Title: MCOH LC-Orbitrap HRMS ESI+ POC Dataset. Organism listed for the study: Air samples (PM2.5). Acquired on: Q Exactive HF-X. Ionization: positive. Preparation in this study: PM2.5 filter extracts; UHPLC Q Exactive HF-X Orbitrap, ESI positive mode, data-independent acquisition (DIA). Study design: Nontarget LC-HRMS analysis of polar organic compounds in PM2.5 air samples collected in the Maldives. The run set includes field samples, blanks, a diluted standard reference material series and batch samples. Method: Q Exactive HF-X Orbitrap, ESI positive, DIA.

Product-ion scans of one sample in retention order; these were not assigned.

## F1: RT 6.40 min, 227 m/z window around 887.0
112.896 100
114.893 41
96.925 33
164.921 29
139.915 19
180.895 19
91.063 15
80.955 13
98.922 11
167.056 10
145.050 8
88.984 8
85.035 8
162.977 8
196.869 8
70.065 8
73.047 8
128.954 7
239.095 7
249.158 7
147.003 7
127.039 7
237.080 7
144.928 6
164.930 6
152.057 6
180.904 6
172.035 6
112.051 5
142.939 5
94.934 5
116.891 5
111.044 5
299.063 5
225.043 4
178.951 4

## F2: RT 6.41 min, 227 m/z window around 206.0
100.116 100
55.055 14
59.061 12
83.093 7
101.118 6

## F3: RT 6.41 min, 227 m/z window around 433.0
227.176 100
249.158 59
100.116 45
55.055 35
228.179 12
210.149 10
83.093 9
395.215 8
59.061 7
250.161 7
89.066 5
130.159 5
228.160 5
133.086 5

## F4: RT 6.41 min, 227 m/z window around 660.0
599.402 100
182.154 65
100.116 49
621.384 46
600.405 34
249.158 23
111.044 19
622.387 16
55.055 16
83.093 15
100.079 13
128.071 11
210.149 11
581.391 9
227.176 8
183.158 7
601.408 7
112.896 6
112.076 6
83.057 5
59.061 5
140.071 4
637.357 4

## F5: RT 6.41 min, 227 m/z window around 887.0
112.896 100
114.893 39
96.925 24
164.921 24
139.915 16
180.895 14
80.955 11
88.984 11
91.063 10
98.922 9
85.035 9
167.056 9
162.977 8
164.930 8
73.047 8
237.080 7
147.003 7
136.062 7
196.869 7
152.057 7
116.891 6
145.050 6
249.158 6
144.928 6
299.062 6
239.095 5
128.954 5
178.951 5
81.041 5
127.039 5
111.044 5
70.065 5
325.114 5
103.016 5
97.032 5
126.055 5

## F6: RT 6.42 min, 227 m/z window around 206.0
100.116 100
55.055 14
59.061 12
101.118 7
83.093 7

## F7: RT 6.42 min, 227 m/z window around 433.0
227.176 100
249.158 59
100.116 47
55.055 34
228.179 13
83.093 10
210.149 10
59.061 8
395.215 8
250.161 8
89.066 5
130.159 5
228.160 4
337.212 4
182.154 4
111.044 4

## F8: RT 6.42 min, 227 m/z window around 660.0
599.402 100
182.154 71
100.116 56
621.384 49
600.405 34
249.158 21
111.044 21
622.387 18
55.055 17
83.093 16
100.079 16
128.071 12
210.149 12
183.158 8
581.391 8
601.408 8
227.176 7
112.076 7
112.896 7
140.071 5
59.061 5
126.092 5
83.057 5
70.065 4

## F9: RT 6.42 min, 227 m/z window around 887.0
112.896 100
114.893 34
96.925 25
164.921 23
180.895 18
139.915 15
80.955 13
91.063 12
85.035 11
88.984 10
98.922 9
162.977 9
249.158 9
204.832 7
167.056 7
152.057 7
144.928 6
196.869 6
299.063 6
237.080 6
178.951 6
285.009 6
128.954 6
127.039 6
73.047 6
126.055 5
164.930 5
147.003 5
112.051 5
94.934 5
145.050 5
70.065 5
97.032 5
142.939 5
111.044 5
82.953 4

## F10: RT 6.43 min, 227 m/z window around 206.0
100.116 100
55.055 14
59.061 11
83.093 7
101.118 7

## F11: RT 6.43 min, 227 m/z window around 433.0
227.176 100
249.158 61
100.116 46
55.055 33
228.179 12
210.149 12
83.093 10
59.061 9
395.216 8
250.161 8
89.066 5
130.159 5
337.212 4
228.160 4
111.044 4
133.086 4

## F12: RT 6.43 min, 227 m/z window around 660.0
599.402 100
182.154 67
100.116 50
621.384 46
600.405 37
249.158 20
111.044 19
622.387 16
55.055 15
83.093 13
100.079 12
128.071 11
210.149 11
581.392 9
601.408 7
183.158 7
227.176 7
112.076 6
112.896 5
140.071 5
637.358 4
83.057 4
